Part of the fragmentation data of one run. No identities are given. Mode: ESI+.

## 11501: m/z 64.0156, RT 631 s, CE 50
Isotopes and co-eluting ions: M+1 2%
51.093|1.00

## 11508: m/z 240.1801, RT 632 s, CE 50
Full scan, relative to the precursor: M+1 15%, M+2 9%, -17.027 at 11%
104.620|1.00;70.065|0.92

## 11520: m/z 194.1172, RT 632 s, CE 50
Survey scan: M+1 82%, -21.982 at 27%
135.044|1.00;194.117|0.57;58.065|0.32
107.049|0.26

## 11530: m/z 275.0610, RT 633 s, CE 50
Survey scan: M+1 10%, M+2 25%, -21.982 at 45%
216.988|1.00;115.278|0.96;62.982|0.90
90.423|0.88;88.732|0.85;121.108|0.85
72.591|0.77

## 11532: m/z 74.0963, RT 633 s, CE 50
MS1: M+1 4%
74.096|1.00;46.065|0.10

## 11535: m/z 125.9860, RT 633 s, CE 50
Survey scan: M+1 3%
105.550|1.00;86.417|0.73;108.044|0.71
115.676|0.71;54.460|0.68;55.868|0.67
68.285|0.67;110.904|0.66

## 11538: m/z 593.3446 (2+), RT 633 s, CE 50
180.010|1.00;211.250|0.94;327.948|0.90
171.184|0.89

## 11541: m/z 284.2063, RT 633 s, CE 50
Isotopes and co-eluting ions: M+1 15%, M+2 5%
101.951|1.00;112.751|0.91;91.316|0.90
205.001|0.85;139.748|0.82;82.649|0.80

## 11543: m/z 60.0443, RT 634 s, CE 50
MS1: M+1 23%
60.044|1.00;43.018|0.31;42.034|0.02

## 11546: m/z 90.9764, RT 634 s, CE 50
76.223|1.00;42.295|0.81;71.258|0.79
41.974|0.73

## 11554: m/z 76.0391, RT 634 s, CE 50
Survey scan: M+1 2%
76.040|1.00;43.394|0.56

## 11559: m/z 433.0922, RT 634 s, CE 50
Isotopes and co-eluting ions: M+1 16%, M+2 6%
365.108|1.00;138.690|0.45;92.669|0.43
94.214|0.42;52.035|0.42;61.474|0.42
67.025|0.41;52.670|0.41;62.318|0.36

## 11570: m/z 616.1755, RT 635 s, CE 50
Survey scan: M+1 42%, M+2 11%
616.173|1.00;498.150|0.80;557.161|0.70
497.144|0.51;483.126|0.12;482.118|0.10
95.023|0.08;154.830|0.08

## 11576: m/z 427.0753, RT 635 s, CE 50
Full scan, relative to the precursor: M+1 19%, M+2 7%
98.976|1.00;64.173|0.31;81.730|0.28
316.650|0.26

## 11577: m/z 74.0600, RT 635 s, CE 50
46.065|1.00;74.060|0.07

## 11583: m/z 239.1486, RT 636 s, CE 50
89.060|1.00;88.076|0.92;131.119|0.78
70.065|0.52;176.840|0.27

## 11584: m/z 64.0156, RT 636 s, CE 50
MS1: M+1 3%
51.706|1.00;41.924|0.98;48.554|0.95
41.426|0.84;41.509|0.84;53.242|0.82
52.531|0.81;59.790|0.80;55.105|0.79
46.539|0.79;49.583|0.77;48.355|0.77
44.116|0.76;59.134|0.76;41.018|0.75
46.842|0.74;51.594|0.73;48.004|0.72
53.448|0.71;53.071|0.65

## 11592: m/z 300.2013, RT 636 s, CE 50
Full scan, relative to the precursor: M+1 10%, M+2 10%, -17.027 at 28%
96.807|1.00;61.619|0.97;115.951|0.96
138.421|0.87

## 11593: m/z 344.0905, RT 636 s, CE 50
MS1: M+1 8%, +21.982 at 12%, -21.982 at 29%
344.090|1.00;89.060|0.56;110.024|0.47
248.281|0.42;165.068|0.41;127.924|0.40
65.947|0.39;68.986|0.36

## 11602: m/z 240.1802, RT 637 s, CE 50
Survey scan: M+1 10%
69.982|1.00;81.039|1.00;59.618|0.97
209.816|0.94;51.243|0.93;62.263|0.88

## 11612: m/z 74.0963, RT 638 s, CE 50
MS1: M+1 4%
74.096|1.00;46.065|0.10

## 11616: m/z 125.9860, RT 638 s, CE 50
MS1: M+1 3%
108.045|1.00;67.314|0.70;52.665|0.68
112.973|0.65

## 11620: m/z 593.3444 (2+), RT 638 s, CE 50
163.697|1.00;1077.836|0.97;596.131|0.96
843.329|0.92;739.592|0.88;845.276|0.79
216.734|0.72

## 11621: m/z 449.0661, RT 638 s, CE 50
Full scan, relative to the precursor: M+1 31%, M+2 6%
166.963|1.00;104.653|0.70;159.173|0.67
231.196|0.61;262.431|0.56

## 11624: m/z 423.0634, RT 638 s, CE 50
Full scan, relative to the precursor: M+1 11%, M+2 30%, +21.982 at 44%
94.586|1.00;74.572|0.93;378.508|0.92
376.094|0.84

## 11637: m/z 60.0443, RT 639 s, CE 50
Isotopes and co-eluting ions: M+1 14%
60.044|1.00;43.018|0.36;42.034|0.02

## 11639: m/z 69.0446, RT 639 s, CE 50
69.045|1.00;60.030|0.11;58.733|0.11
61.112|0.11;56.536|0.11;57.083|0.10
56.652|0.10;62.841|0.10;44.235|0.10
55.932|0.10;51.932|0.10;53.922|0.10
40.631|0.10;41.753|0.09;45.705|0.09
67.020|0.09;67.308|0.09;62.729|0.09
55.698|0.09;51.513|0.09;56.004|0.09
52.915|0.09;64.857|0.09;48.319|0.09
44.036|0.09;40.965|0.08

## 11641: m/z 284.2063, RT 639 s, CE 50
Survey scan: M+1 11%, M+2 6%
174.972|1.00;78.905|0.95;165.094|0.88
271.467|0.88;58.885|0.86;59.421|0.84

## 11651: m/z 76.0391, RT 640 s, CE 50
62.480|1.00;62.831|0.98;63.158|0.97
41.224|0.84

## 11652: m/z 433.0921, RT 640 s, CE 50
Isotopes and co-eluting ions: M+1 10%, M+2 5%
365.106|1.00;154.058|0.37;139.899|0.35
330.010|0.34

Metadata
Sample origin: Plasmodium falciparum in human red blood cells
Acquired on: Thermo Orbitrap Exploris 240
Material: red blood cells
Health: infected
Treatment: vehicle (DMSO)
Strain: PfD7-GFP
Time: 12 h
Sample: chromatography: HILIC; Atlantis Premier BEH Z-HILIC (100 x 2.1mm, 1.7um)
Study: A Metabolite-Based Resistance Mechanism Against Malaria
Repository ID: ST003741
